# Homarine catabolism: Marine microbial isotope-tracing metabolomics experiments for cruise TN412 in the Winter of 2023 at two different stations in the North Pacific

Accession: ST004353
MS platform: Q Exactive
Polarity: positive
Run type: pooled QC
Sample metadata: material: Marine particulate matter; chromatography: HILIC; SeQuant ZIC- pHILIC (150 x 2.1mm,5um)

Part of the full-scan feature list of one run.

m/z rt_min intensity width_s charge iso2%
122.007 11.92 3.1e5 37 - -
169.059 11.92 2.4e5 10 - -
135.067 11.92 1.7e5 11 - -
95.050 11.92 1.0e5 56 - -
88.058 11.92 5.2e4 10 - -
400.244 11.92 4.0e4 72 - -
105.045 11.92 3.4e4 11 - -
223.064 11.92 3.2e4 9 - -
210.073 11.92 3.2e4 8 - -
290.269 11.92 3.1e4 74 - -
331.049 11.92 3.1e4 10 - -
153.090 11.94 2.5e5 9 - -
131.047 11.94 2.2e5 9 - -
152.093 11.94 2.1e5 10 - -
136.064 11.94 1.4e5 9 - -
204.123 11.94 1.4e5 10 - -
154.087 11.94 8.4e4 9 - -
89.055 11.94 7.0e4 9 - -
85.042 11.94 6.6e4 4 - -
85.029 11.94 5.5e4 12 - -
192.069 11.94 5.0e4 11 - -
134.064 11.94 4.4e4 11 - -
151.090 11.94 4.2e4 13 - -
161.092 11.94 3.6e4 15 - -
241.030 11.94 3.6e4 9 - -
191.040 11.94 3.6e4 12 - -
112.175 11.94 3.4e4 6 - -
91.055 11.95 1.2e5 29 - -
313.051 11.95 9.9e4 10 - -
269.087 11.95 4.9e4 8 - -
250.051 11.95 4.8e4 17 - -
225.021 11.95 4.2e4 25 - -
151.084 11.95 3.6e4 8 - -
135.061 11.95 3.2e4 7 - -
151.048 11.95 3.1e4 9 - -
219.048 11.98 9.0e4 12 - -
237.987 11.98 3.5e4 25 - -
77.039 11.98 3.5e4 17 - -
216.123 12.00 8.3e4 10 - -
120.973 12.01 2.4e5 53 - -
146.093 12.03 1.9e5 10 - -
155.043 12.03 1.1e5 10 - -
87.056 12.03 5.9e4 16 - -
261.056 12.05 4.3e4 8 - -
177.025 12.06 4.7e4 10 - -
261.946 12.11 5.3e4 39 - -
227.937 12.11 3.5e4 18 - -
268.894 12.13 1.0e5 43 - -
358.880 12.13 5.1e4 25 - -
134.081 12.13 4.4e4 12 - -
308.886 12.13 3.4e4 26 - -
234.185 12.13 3.4e4 36 - -
286.151 12.13 3.3e4 12 - -
245.099 12.14 1.4e5 13 2 -
234.918 12.14 1.1e5 46 - -
274.910 12.14 4.8e4 42 - -
288.924 12.14 3.3e4 29 - -
292.908 12.16 1.1e5 43 - -
326.884 12.16 4.2e4 39 - -
102.092 12.17 1.5e5 195 - -
277.199 12.17 1.0e5 685 - -
60.058 12.17 6.1e4 12 - -
300.905 12.17 3.3e4 26 - -
360.150 12.19 2.1e5 13 1 -
244.935 12.19 8.8e4 42 - -
184.083 12.19 3.9e4 12 - -
253.965 12.19 3.1e4 11 - -
226.937 12.21 2.0e5 45 - -
219.990 12.21 5.0e4 46 - -
112.051 12.21 4.7e4 5 - -
222.953 12.21 3.4e4 47 - -
122.007 12.22 2.9e5 5 - -
149.023 12.22 2.8e5 701 1 -
202.922 12.22 2.0e5 51 - -
266.124 12.22 1.1e5 12 - -
284.927 12.22 7.0e4 33 - -
146.980 12.24 8.1e4 344 - -
72.045 12.24 3.6e4 14 - -
60.058 12.25 5.7e4 10 - -
319.114 12.28 7.4e4 10 - -
188.942 12.28 5.9e4 49 - -
178.963 12.28 4.1e4 33 - -
87.045 12.30 3.0e5 10 - -
348.071 12.30 2.8e5 14 1 -
88.040 12.30 1.3e5 11 - -
220.920 12.30 1.2e5 51 - -
95.050 12.30 1.0e5 46 - -
260.912 12.30 9.1e4 31 - -
121.973 12.30 3.7e4 53 - -
228.934 12.30 3.6e4 39 - -
304.249 12.30 3.3e4 23 - -
162.076 12.32 4.4e4 15 - -
69.034 12.33 5.1e4 10 - -
168.044 12.33 4.5e4 14 - -
105.069 12.33 3.4e4 9 - -
150.014 12.36 3.6e4 13 - -
370.052 12.36 3.6e4 14 - -
354.051 12.38 5.4e4 14 - -
361.183 12.41 3.9e4 8 - -
189.994 12.41 3.2e4 13 - -
338.183 12.43 4.9e4 17 - -
210.097 12.43 4.5e4 9 - -
301.956 12.43 3.4e4 11 - -
177.994 12.45 1.2e5 10 - -
283.958 12.45 3.2e4 10 - -
238.045 12.46 1.2e5 11 - -
180.062 12.46 7.8e4 10 - -
60.058 12.46 5.9e4 10 - -
260.027 12.46 5.8e4 11 - -
243.966 12.46 5.2e4 12 - -
179.028 12.46 3.2e4 10 - -
212.074 12.48 4.9e4 15 - -
178.123 12.48 4.1e4 28 - -
198.053 12.48 3.1e4 9 - -
190.071 12.49 1.2e5 10 - -
112.051 12.51 3.8e4 8 - -
203.114 12.51 3.8e4 10 - -
233.124 12.52 5.2e4 15 - -
349.124 12.54 1.1e5 9 - -
91.055 12.55 1.2e5 255 - -
274.069 12.57 8.9e4 10 - -
60.058 12.57 5.9e4 6 - -
308.116 12.57 3.4e4 10 - -
183.161 12.57 3.2e4 96 - -
145.061 12.57 3.2e4 18 - -
118.062 12.58 1.5e5 10 - -
271.997 12.58 7.3e4 14 - -
202.071 12.58 6.0e4 9 - -
101.108 12.58 4.2e4 54 - -
103.052 12.58 4.0e4 6 - -
289.995 12.58 3.9e4 14 - -
371.944 12.58 3.6e4 13 - -
340.083 12.58 3.3e4 58 - -
89.108 12.58 3.3e4 21 - -
337.969 12.60 4.7e4 14 - -
126.041 12.60 3.4e4 167 - -
136.064 12.62 1.7e5 6 - -
87.049 12.62 3.8e4 10 - -
214.006 12.63 2.1e5 12 - -
232.004 12.63 2.0e5 14 - -
85.042 12.63 1.8e5 7 - -
250.051 12.63 1.5e5 17 - -
339.065 12.63 1.2e5 8 - -
100.113 12.63 1.0e5 78 - -
249.016 12.63 1.0e5 11 - -
171.076 12.63 7.3e4 11 - -
102.034 12.63 7.1e4 94 - -
361.059 12.63 7.0e4 8 - -
115.123 12.63 6.9e4 66 - -
247.982 12.63 6.1e4 14 - -
106.069 12.63 5.8e4 9 - -
134.063 12.63 4.6e4 10 - -
131.034 12.63 4.4e4 8 - -
355.043 12.63 4.4e4 9 - -
193.022 12.63 4.3e4 9 - -
235.036 12.63 4.0e4 11 - -
252.108 12.63 3.7e4 11 - -
197.041 12.63 3.7e4 10 - -
333.061 12.63 3.2e4 5 - -
88.076 12.65 3.0e5 90 - -
365.106 12.65 2.8e5 16 - -
233.038 12.65 2.5e5 12 - -
135.067 12.65 2.4e5 10 - -
152.074 12.65 2.3e5 9 - -
151.071 12.65 2.1e5 9 - -
211.057 12.65 1.5e5 10 - -
152.068 12.65 1.4e5 10 - -
252.083 12.65 1.1e5 9 - -
168.079 12.65 1.0e5 16 - -
398.042 12.65 8.8e4 15 - -
361.047 12.65 6.9e4 10 - -
193.095 12.65 6.7e4 17 - -
317.083 12.65 6.6e4 7 - -
107.066 12.65 5.5e4 8 - -
103.052 12.65 5.4e4 7 - -
383.041 12.65 5.3e4 8 - -
270.148 12.65 5.1e4 20 - -
339.077 12.65 4.0e4 7 - -
291.029 12.65 3.7e4 13 - -
313.144 12.65 3.4e4 94 - -
355.967 12.65 3.1e4 13 - -
89.055 12.66 2.4e5 9 - -
88.058 12.66 2.4e5 10 - -
131.047 12.66 2.3e5 11 1 -
170.042 12.66 2.2e5 7 - -
153.071 12.66 1.7e5 9 - -
276.167 12.66 1.1e5 12 - -
527.159 12.66 1.1e5 11 - -
253.999 12.66 7.9e4 13 - -
259.031 12.66 7.8e4 9 - -
229.067 12.66 6.6e4 9 - -
133.060 12.66 6.1e4 9 - -
383.029 12.66 5.5e4 10 - -
85.029 12.66 5.2e4 11 - -
297.976 12.66 4.3e4 12 - -
135.060 12.66 4.3e4 12 - -
377.025 12.66 3.7e4 7 - -
112.051 12.66 3.6e4 8 - -
134.057 12.66 3.6e4 12 - -
227.034 12.68 1.3e5 11 1 -
